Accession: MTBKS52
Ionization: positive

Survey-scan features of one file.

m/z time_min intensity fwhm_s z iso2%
158.007 3.89 1.5e1 6 - -
149.024 3.89 7.1e0 4 - -
670.077 3.90 4.1e0 3 - -
662.063 3.92 2.3e1 4 - -
112.955 3.92 1.0e1 4 - -
644.153 3.92 3.7e1 4 - -
333.042 3.92 3.7e1 2 - -
1277.240 3.92 2.8e1 2 - -
545.039 3.93 3.0e1 2 - -
169.975 3.93 9.8e0 8 - -
544.008 3.93 9.1e0 3 - -
102.018 3.94 7.1e0 3 - -
186.961 3.95 3.1e1 6 - -
112.018 3.95 1.5e1 6 - -
128.951 3.96 3.5e1 4 - -
100.507 3.96 1.1e1 5 - -
145.925 3.96 9.1e0 7 - -
640.277 3.97 3.3e1 5 - -
177.054 3.97 2.1e1 4 - -
115.963 3.97 1.2e1 9 - -
182.955 3.97 4.7e0 5 - -
757.218 3.97 2.6e1 6 - -
423.170 3.98 1.4e1 3 - -
145.933 3.99 2.0e1 7 - -
114.972 3.99 1.2e1 5 - -
112.959 3.99 1.1e1 5 - -
186.957 4.00 3.4e1 7 - -
158.002 4.00 1.7e1 5 - -
112.015 4.02 1.5e1 4 - -
622.248 4.02 8.1e0 3 - -
159.963 4.04 8.1e0 4 - -
111.981 4.05 1.9e1 12 - -
309.534 4.05 3.0e0 2 - -
564.421 4.06 3.1e1 3 - -
569.825 4.06 1.5e1 5 - -
961.134 4.07 2.3e1 2 - -
549.147 4.07 1.9e1 3 - -
788.241 4.08 1.8e1 3 - -
581.152 4.09 3.3e1 5 - -
640.284 4.09 1.4e1 4 - -
186.953 4.10 2.9e1 5 - -
114.968 4.14 1.5e1 2 - -
169.980 4.14 1.3e1 5 - -
773.210 4.14 3.3e1 4 - -
970.196 4.14 7.1e0 4 - -
659.096 4.15 2.0e1 3 - -
665.077 4.16 2.9e1 4 - -
591.599 4.16 2.8e1 3 - -
331.062 4.16 1.2e1 2 - -
115.966 4.16 1.2e1 6 - -
171.997 4.17 1.5e1 4 - -
668.103 4.19 6.1e0 3 - -
159.103 4.19 2.1e1 5 - -
159.965 4.19 1.2e1 8 - -
177.109 4.19 6.1e0 4 - -
143.960 4.20 1.1e1 4 - -
100.510 4.20 7.1e0 4 - -
634.229 4.22 3.1e1 4 - -
177.052 4.23 1.7e1 6 - -
186.957 4.24 3.8e1 11 - -
111.985 4.25 2.1e1 6 - -
169.047 4.25 9.1e0 4 - -
117.933 4.25 7.0e0 3 - -
611.153 4.25 3.6e1 5 - -
149.956 4.25 4.1e0 8 - -
449.113 4.27 2.7e1 5 - -
186.961 4.28 3.3e1 4 - -
1245.222 4.28 2.6e1 3 - -
145.928 4.28 9.6e0 10 - -
114.971 4.29 1.6e1 6 - -
111.519 4.29 5.1e0 4 - -
633.115 4.30 1.8e1 4 - -
647.073 4.30 1.3e1 3 - -
158.000 4.31 1.6e1 4 - -
112.017 4.31 1.5e1 7 - -
124.953 4.31 3.0e0 5 - -
159.969 4.32 1.5e1 4 - -
338.091 4.33 2.6e1 5 - -
482.238 4.35 2.4e1 5 - -
111.982 4.35 2.1e1 3 - -
112.013 4.36 1.9e1 5 - -
126.094 4.37 7.9e0 3 - -
518.218 4.39 3.8e1 5 - -
105.034 4.40 1.5e1 4 - -
115.965 4.40 1.3e1 7 - -
664.086 4.41 2.7e1 5 - -
663.135 4.41 2.1e1 4 - -
725.146 4.41 5.1e0 4 - -
177.054 4.42 1.6e1 4 - -
768.088 4.42 1.2e1 4 - -
803.210 4.42 9.1e0 3 - -
341.052 4.43 9.1e0 4 - -
579.171 4.44 4.1e1 8 - -
248.974 4.45 1.4e1 5 - -
804.748 4.46 5.1e0 2 - -
110.018 4.47 1.8e1 17 - -
593.142 4.47 1.8e1 4 - -
737.076 4.48 2.8e1 4 - -
158.004 4.48 1.9e1 3 - -
130.011 4.48 8.1e0 3 - -
736.729 4.49 2.2e1 4 - -
577.149 4.49 1.8e1 7 - -
235.185 4.49 1.3e1 3 - -
112.957 4.49 1.1e1 4 - -
804.758 4.51 7.1e0 4 - -
514.904 4.52 2.1e1 2 - -
111.983 4.52 1.4e1 3 - -
777.065 4.52 2.0e1 3 - -
339.068 4.52 1.4e1 4 - -
699.120 4.52 9.9e0 5 - -
737.083 4.53 1.3e1 3 - -
612.135 4.54 7.1e0 5 - -
112.016 4.56 2.0e1 13 - -
111.519 4.56 1.2e1 4 - -
102.015 4.56 1.1e1 10 - -
496.210 4.57 3.3e1 4 - -
423.114 4.57 7.1e0 3 - -
159.967 4.57 1.1e1 3 - -
772.032 4.58 1.2e1 3 - -
100.511 4.58 1.0e1 12 - -
143.955 4.59 1.2e1 4 - -
632.333 4.59 9.1e0 5 - -
625.179 4.63 2.8e1 6 - -
130.005 4.63 6.1e0 5 - -
233.081 4.63 3.0e1 3 - -
143.964 4.63 8.1e0 5 - -
578.165 4.64 1.4e1 10 - -
481.214 4.64 9.4e0 4 - -
141.961 4.65 3.8e1 24 - -
137.060 4.65 2.6e1 4 - -
111.982 4.65 2.0e1 5 - -
565.159 4.66 1.4e1 4 - -
610.194 4.66 1.0e1 6 - -
100.505 4.66 9.1e0 4 - -
789.191 4.68 1.2e1 4 - -
623.133 4.68 4.1e0 3 - -
289.990 4.68 1.4e1 3 - -
540.239 4.69 2.1e1 2 - -
112.956 4.69 8.1e0 5 - -
474.255 4.69 6.1e0 4 - -
172.007 4.70 9.3e0 5 - -
158.002 4.73 1.5e1 6 - -
100.509 4.73 1.1e1 5 - -
831.223 4.74 3.0e1 3 - -
565.161 4.74 1.8e1 4 - -
566.437 4.74 2.4e1 3 - -
437.996 4.74 1.7e1 5 - -
154.995 4.75 1.0e1 9 - -
126.960 4.75 8.1e0 5 - -
130.014 4.75 6.1e0 5 - -
159.958 4.76 1.5e1 4 - -
177.064 4.76 6.6e0 4 - -
554.225 4.76 6.1e0 3 - -
110.019 4.79 1.4e1 11 - -
115.969 4.80 1.4e1 6 - -
114.971 4.80 1.2e1 6 - -
115.966 4.81 1.7e1 18 - -
821.267 4.81 9.2e0 3 - -
130.010 4.81 9.1e0 5 - -
758.362 4.83 3.2e1 3 - -
758.679 4.83 2.7e1 2 - -
624.284 4.84 2.8e1 7 - -
900.133 4.84 1.4e1 5 - -
815.197 4.85 2.8e1 3 - -
799.950 4.85 1.1e1 4 - -
813.169 4.85 2.6e1 3 - -
841.206 4.85 1.2e1 3 - -
777.067 4.85 1.1e1 5 - -
428.068 4.86 2.8e1 5 - -
1624.330 4.86 2.8e1 3 - -
158.003 4.86 1.7e1 4 - -
413.067 4.87 3.8e1 4 2 -
333.089 4.87 3.1e1 3 - -
145.931 4.87 1.5e1 3 - -
649.073 4.88 2.9e1 3 - -
785.216 4.88 2.4e1 3 - -
112.016 4.88 1.5e1 3 - -
648.088 4.89 3.0e1 4 - -
626.286 4.89 2.2e1 4 - -
780.173 4.89 6.6e0 4 - -
139.991 4.89 6.5e0 3 - -
578.151 4.90 1.9e1 3 - -
679.071 4.90 5.1e0 4 - -
709.097 4.90 1.3e1 3 - -
111.982 4.91 2.2e1 4 - -
171.999 4.91 1.7e1 7 - -
117.936 4.91 1.0e1 7 - -
301.075 4.92 3.6e1 3 - -
463.127 4.92 2.5e1 4 - -
410.229 4.93 1.2e1 4 - -
208.066 4.94 5.1e0 3 - -
159.969 4.96 1.4e1 3 - -
184.982 4.96 7.1e0 5 - -
596.158 4.96 1.6e1 7 - -
273.170 4.96 8.4e0 3 - -
579.166 4.97 2.3e1 4 - -
102.017 4.97 6.9e0 3 - -
355.120 4.98 3.5e1 4 - -
741.186 4.98 1.9e1 3 - -
672.184 4.99 2.4e1 5 - -
158.002 4.99 2.3e1 7 - -
624.287 5.00 4.1e1 6 - -
481.234 5.00 5.1e0 5 - -
640.614 5.01 5.1e0 4 - -
534.220 5.03 1.8e1 3 - -
734.134 5.03 9.1e0 4 - -
140.993 5.03 7.9e0 5 - -
177.063 5.04 7.1e0 2 - -
165.987 5.05 4.1e0 4 - -
701.167 5.06 1.6e1 3 - -
112.517 5.06 6.1e0 3 - -
111.985 5.07 2.6e1 8 - -
110.018 5.07 1.6e1 12 - -
169.974 5.07 1.5e1 4 - -
100.511 5.10 1.1e1 6 - -
553.254 5.11 1.8e1 3 - -
177.059 5.11 1.8e1 5 - -
158.004 5.11 1.4e1 3 - -
111.519 5.12 8.1e0 6 - -
795.115 5.12 6.1e0 4 - -
595.155 5.12 2.9e1 4 - -
114.975 5.12 1.1e1 15 - -
117.936 5.12 1.0e1 6 - -
115.967 5.13 1.2e1 4 - -
241.877 5.13 8.5e0 6 - -
112.016 5.14 2.4e1 24 - -
595.277 5.14 1.8e1 7 - -
799.168 5.17 3.6e1 3 - -
588.326 5.17 2.3e1 4 - -
159.965 5.17 1.7e1 6 - -
124.961 5.17 5.1e0 3 - -
800.185 5.18 1.3e1 6 - -
503.185 5.19 2.3e1 3 - -
171.991 5.20 1.7e1 6 - -
463.126 5.22 1.7e1 3 - -
105.031 5.23 2.3e1 2 - -
449.107 5.23 5.1e0 4 - -
550.225 5.23 2.4e1 5 - -
113.020 5.23 4.1e0 3 - -
111.980 5.25 2.0e1 5 - -
875.175 5.25 1.6e1 4 - -
142.963 5.25 8.1e0 4 - -
843.200 5.28 1.0e1 3 - -
492.771 5.29 1.6e1 2 - -
493.810 5.29 1.6e1 3 - -
112.959 5.29 1.3e1 4 - -
100.508 5.29 1.2e1 10 - -
611.178 5.29 5.1e0 5 - -
102.012 5.29 5.1e0 5 - -
757.197 5.30 2.9e1 5 1 -
139.984 5.31 9.1e0 5 - -
508.110 5.33 2.1e1 3 - -
158.003 5.34 2.0e1 6 - -
191.144 5.34 4.1e1 3 - -
133.104 5.34 2.6e1 4 - -
351.073 5.34 2.2e1 3 - -
186.956 5.35 3.9e1 5 - -
149.133 5.35 2.8e1 3 - -
158.003 5.36 2.0e1 6 - -
156.962 5.36 1.2e1 6 - -
114.971 5.37 1.1e1 3 - -
835.260 5.38 3.5e1 4 - -
112.959 5.38 1.3e1 7 - -
520.230 5.40 3.3e1 8 - -
130.006 5.40 1.0e1 5 - -
100.512 5.41 1.3e1 4 - -
110.521 5.41 5.1e0 8 - -
110.019 5.43 2.1e1 12 - -
159.966 5.44 1.6e1 6 - -
491.122 5.45 2.0e1 3 - -
660.205 5.46 2.8e1 4 - -
130.005 5.46 5.1e0 4 - -
101.508 5.46 3.0e0 6 - -
154.996 5.47 1.8e1 5 - -
145.931 5.47 1.3e1 4 - -
143.955 5.47 9.1e0 4 - -
741.220 5.48 1.7e1 3 - -
392.259 5.48 1.5e1 4 - -
100.013 5.49 8.1e0 5 - -
179.141 5.49 7.1e0 3 - -
479.111 5.50 7.2e0 4 - -
963.279 5.51 2.2e1 3 - -
771.207 5.51 2.1e1 4 - -
114.972 5.51 1.0e1 3 - -
113.020 5.51 3.0e0 5 - -
447.216 5.54 8.1e0 4 - -
285.164 5.55 1.4e1 4 - -
115.967 5.58 1.8e1 13 - -
139.988 5.58 1.2e1 6 - -
156.956 5.58 8.1e0 5 - -
158.001 5.60 1.7e1 4 - -
117.952 5.61 1.2e1 4 - -
131.970 5.62 5.1e0 4 - -
741.208 5.62 6.1e0 4 - -
115.963 5.63 1.4e1 4 - -
997.294 5.63 9.1e0 4 - -
182.971 5.63 9.1e0 3 - -
113.019 5.64 8.1e0 6 - -
861.365 5.64 5.1e0 2 - -
114.968 5.65 1.3e1 4 - -
102.094 5.65 4.1e0 4 - -
111.519 5.66 1.2e1 6 - -
114.972 5.67 1.4e1 7 - -
405.114 5.67 2.2e1 4 - -
766.302 5.67 1.1e1 3 - -
117.930 5.67 6.1e0 3 - -
139.988 5.68 1.9e1 2 - -
769.219 5.68 8.1e0 5 - -
339.115 5.69 1.4e1 4 - -
100.509 5.70 1.5e1 9 - -
117.940 5.71 1.0e1 3 - -
147.045 5.71 9.1e0 3 - -
768.294 5.72 1.1e1 3 - -
113.018 5.72 5.1e0 7 - -
143.962 5.73 1.1e1 5 - -
711.208 5.73 8.1e0 4 - -
207.160 5.73 7.5e0 5 - -
432.035 5.73 4.1e0 5 - -
110.519 5.73 3.0e0 8 - -
831.244 5.74 5.1e0 4 - -
171.997 5.75 1.8e1 12 - -
159.967 5.77 1.5e1 13 - -
236.937 5.78 6.1e0 4 - -
331.081 5.78 3.6e1 6 - -
271.189 5.78 1.3e1 4 - -
659.160 5.78 1.1e1 6 - -
102.012 5.78 1.0e1 5 - -
149.950 5.78 6.2e0 6 - -
182.975 5.80 1.8e1 5 - -
145.933 5.81 1.9e1 4 - -
219.103 5.82 2.4e1 3 - -
169.981 5.82 2.1e1 6 - -
468.238 5.83 1.9e1 4 - -
832.155 5.84 1.1e1 3 - -
110.519 5.84 7.1e0 2 - -
110.019 5.85 2.0e1 12 - -
114.970 5.86 1.1e1 2 - -
171.146 5.88 1.4e1 3 - -
121.029 5.89 1.7e1 5 - -
139.038 5.89 4.1e1 4 - -
232.985 5.90 1.2e1 4 - -
156.972 5.91 1.4e1 5 - -
515.257 5.92 1.9e1 3 - -
115.965 5.92 1.8e1 8 - -
112.962 5.92 1.3e1 10 - -
143.961 5.92 1.2e1 4 - -
158.004 5.93 2.5e1 5 - -
149.953 5.93 1.0e1 4 - -
111.519 5.93 8.3e0 7 - -
112.013 5.94 1.8e1 5 - -
1704.802 5.94 1.6e1 6 - -
111.985 5.96 2.1e1 18 - -
745.186 5.96 1.2e1 5 - -
1027.433 5.98 4.1e0 4 - -
112.017 5.99 3.1e1 45 - -
1051.712 6.00 6.1e0 7 - -
176.975 6.00 6.1e0 9 - -
982.923 6.00 1.5e1 3 - -
154.990 6.02 1.6e1 5 - -
115.961 6.02 1.2e1 4 - -
169.981 6.03 2.0e1 4 - -
1000.463 6.03 3.0e0 5 - -
700.186 6.05 2.7e1 4 - -
775.187 6.05 3.2e1 5 - -
156.968 6.05 2.3e1 3 - -
100.510 6.05 1.6e1 13 - -
149.029 6.05 4.1e0 3 - -
159.966 6.07 1.7e1 5 - -
112.966 6.08 1.2e1 5 - -
111.524 6.08 8.1e0 4 - -
528.151 6.08 5.1e0 4 - -
788.151 6.10 5.1e0 5 - -
115.965 6.11 2.2e1 3 - -
182.987 6.11 1.9e1 5 - -
158.005 6.11 1.9e1 5 - -
130.009 6.11 7.1e0 3 - -
154.988 6.13 2.5e1 6 - -
139.991 6.15 1.1e1 3 - -
111.519 6.15 9.1e0 10 - -
131.964 6.15 6.1e0 4 - -
112.016 6.16 2.7e1 8 - -
199.990 6.16 6.1e0 5 - -
241.886 6.21 1.6e1 4 - -
149.954 6.21 9.1e0 4 - -
147.972 6.21 5.1e0 4 - -
342.314 6.22 2.3e1 4 - -
115.969 6.22 1.3e1 6 - -
643.168 6.22 1.7e1 4 - -
110.019 6.23 2.4e1 49 - -
100.509 6.23 1.4e1 7 - -
137.989 6.23 5.1e0 5 - -
140.966 6.25 6.1e0 4 - -
241.882 6.26 1.5e1 4 - -
140.997 6.26 8.1e0 4 - -
303.879 6.27 9.1e0 4 - -
331.088 6.27 1.8e1 4 - -
112.960 6.27 1.4e1 3 - -
126.950 6.27 5.0e0 3 - -
127.968 6.28 4.1e0 5 - -
493.164 6.28 4.1e0 4 - -
